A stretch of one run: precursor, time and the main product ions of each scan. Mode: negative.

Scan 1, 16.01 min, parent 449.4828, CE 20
305.009 : 51, 325.991 : 39, 328.984 : 41, 330.036 : 56, 345.947 : 43, 349.024 : 46, 361.076 : 41, 369.992 : 40, 389.008 : 58, 389.938 : 100, 408.962 : 47, 409.918 : 83, 428.991 : 44, 429.947 : 89

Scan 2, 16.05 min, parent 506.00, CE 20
322.165 : 48, 342.023 : 81, 345.990 : 42, 362.053 : 74, 366.010 : 39, 381.946 : 52, 385.966 : 43, 397.926 : 46, 401.945 : 40, 405.940 : 50, 425.948 : 86, 445.940 : 100, 465.946 : 82, 485.958 : 71

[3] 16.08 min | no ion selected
431.250 : 80, 449.500 : 40, 519.429 : 100, 553.000 : 90

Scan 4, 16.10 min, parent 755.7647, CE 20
322.050 : 45, 345.064 : 37, 418.072 : 65, 442.888 : 45, 444.200 : 43, 592.010 : 45, 596.006 : 61, 607.935 : 39, 611.864 : 37, 615.987 : 100, 651.850 : 37, 695.900 : 73, 696.136 : 45, 735.910 : 75

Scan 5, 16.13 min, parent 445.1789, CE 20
145.016 : 24, 300.998 : 57, 309.085 : 26, 318.941 : 28, 320.987 : 45, 324.963 : 40, 338.989 : 30, 340.946 : 27, 344.965 : 44, 356.925 : 28, 364.991 : 46, 384.955 : 96, 404.944 : 99, 424.910 : 100

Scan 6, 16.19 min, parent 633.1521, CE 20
364.977 : 33, 385.000 : 28, 388.936 : 40, 408.906 : 63, 420.946 : 30, 428.905 : 45, 448.910 : 100, 468.912 : 59, 488.941 : 54, 492.950 : 33, 532.954 : 54, 573.080 : 38, 592.909 : 71, 612.893 : 72

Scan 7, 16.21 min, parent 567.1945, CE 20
315.013 : 27, 342.964 : 53, 372.950 : 29, 382.980 : 55, 402.911 : 47, 418.932 : 38, 422.954 : 82, 426.970 : 44, 461.026 : 45, 466.902 : 33, 486.900 : 41, 506.923 : 72, 526.910 : 37, 546.917 : 100

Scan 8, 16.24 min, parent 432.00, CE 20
303.943 : 19, 308.015 : 62, 311.961 : 21, 323.991 : 19, 326.040 : 25, 327.991 : 43, 331.979 : 49, 344.027 : 21, 347.999 : 24, 351.985 : 60, 371.964 : 90, 384.010 : 16, 391.954 : 87, 411.971 : 100

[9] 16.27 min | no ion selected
410.600 : 40, 427.750 : 100, 456.846 : 33, 700.500 : 13, 761.154 : 33

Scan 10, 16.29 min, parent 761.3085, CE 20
352.950 : 4, 387.159 : 9, 392.950 : 5, 405.209 : 55, 417.107 : 5, 420.900 : 5, 483.900 : 6, 516.935 : 11, 576.954 : 10, 640.912 : 5, 660.873 : 5, 715.471 : 100, 720.910 : 5, 740.897 : 11

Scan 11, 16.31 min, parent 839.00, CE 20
364.994 : 25, 465.193 : 100, 492.914 : 24, 552.935 : 32, 634.900 : 32, 654.920 : 25, 659.088 : 32, 674.916 : 37, 678.861 : 40, 698.848 : 40, 738.836 : 24, 778.814 : 24, 798.823 : 26, 818.811 : 44

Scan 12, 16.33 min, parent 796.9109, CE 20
314.973 : 55, 496.900 : 44, 506.893 : 63, 509.004 : 51, 532.966 : 47, 542.908 : 45, 572.881 : 77, 608.846 : 61, 616.987 : 53, 676.847 : 50, 716.886 : 49, 736.883 : 100, 756.800 : 50, 776.864 : 83

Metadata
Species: Mus musculus
Instrument: ABI Sciex 5500 QTrap
Sample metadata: time: embryonic day 18.5; genotype: wild type; material: embryonic eye lens; method: precursor scan 283, negative mode, C18; chromatography: Reversed phase; Thermo Accucore C18 (100 x 4.6mm, 2um); sample source: Eye lens tissue
Project: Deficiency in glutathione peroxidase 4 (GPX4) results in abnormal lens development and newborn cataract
